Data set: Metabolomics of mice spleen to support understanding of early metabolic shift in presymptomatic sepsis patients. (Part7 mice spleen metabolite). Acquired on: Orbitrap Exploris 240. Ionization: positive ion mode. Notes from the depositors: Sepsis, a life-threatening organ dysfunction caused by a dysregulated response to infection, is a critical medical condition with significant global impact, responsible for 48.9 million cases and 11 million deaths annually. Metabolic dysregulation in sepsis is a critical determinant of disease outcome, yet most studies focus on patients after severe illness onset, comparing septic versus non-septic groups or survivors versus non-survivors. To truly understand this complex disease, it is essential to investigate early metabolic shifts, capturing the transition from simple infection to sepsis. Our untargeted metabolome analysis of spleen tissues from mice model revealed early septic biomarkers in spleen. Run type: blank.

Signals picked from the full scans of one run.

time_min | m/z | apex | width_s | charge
8.66 | 233.190 | 1.0e5 | 11 | -
8.66 | 341.243 | 6.9e4 | 7 | -
8.66 | 512.795 | 6.3e4 | 7 | -
8.66 | 438.379 | 6.2e4 | 8 | -
8.66 | 215.126 | 5.6e4 | 6 | -
8.67 | 101.060 | 3.0e5 | 5 | -
8.67 | 316.321 | 2.2e5 | 3 | -
8.67 | 685.436 | 1.4e5 | 53 | -
8.67 | 323.221 | 1.2e5 | 3 | -
8.67 | 437.194 | 1.1e5 | 3 | -
8.67 | 281.138 | 1.0e5 | 3 | -
8.67 | 654.259 | 9.7e4 | 23 | -
8.67 | 282.279 | 8.1e4 | 23 | -
8.67 | 88.022 | 7.2e4 | 11 | -
8.67 | 528.768 | 6.4e4 | 7 | -
8.67 | 265.179 | 6.1e4 | 5 | -
8.67 | 434.852 | 5.8e4 | 6 | -
8.68 | 413.266 | 1.2e5 | 30 | -
8.68 | 280.162 | 9.4e4 | 40 | -
8.68 | 98.079 | 9.2e4 | 6 | -
8.68 | 113.096 | 8.0e4 | 13 | -
8.69 | 297.242 | 4.5e5 | 4 | -
8.69 | 315.253 | 3.5e5 | 3 | -
8.69 | 183.138 | 8.1e4 | 22 | -
8.69 | 495.224 | 7.1e4 | 5 | -
8.69 | 199.133 | 6.3e4 | 9 | -
8.69 | 564.359 | 6.0e4 | 8 | -
8.70 | 87.077 | 2.2e5 | 15 | -
8.70 | 181.159 | 1.8e5 | 5 | -
8.70 | 337.246 | 1.6e5 | 6 | -
8.70 | 163.148 | 1.1e5 | 8 | -
8.72 | 499.314 | 9.6e4 | 7 | -
8.72 | 521.327 | 9.4e4 | 5 | -
8.72 | 127.075 | 7.1e4 | 15 | -
8.72 | 532.711 | 6.8e4 | 4 | -
8.72 | 207.159 | 6.5e4 | 5 | -
8.73 | 221.190 | 1.5e5 | 5 | -
8.73 | 301.141 | 1.1e5 | 40 | -
8.73 | 193.143 | 8.3e4 | 13 | -
8.73 | 200.128 | 8.2e4 | 24 | -
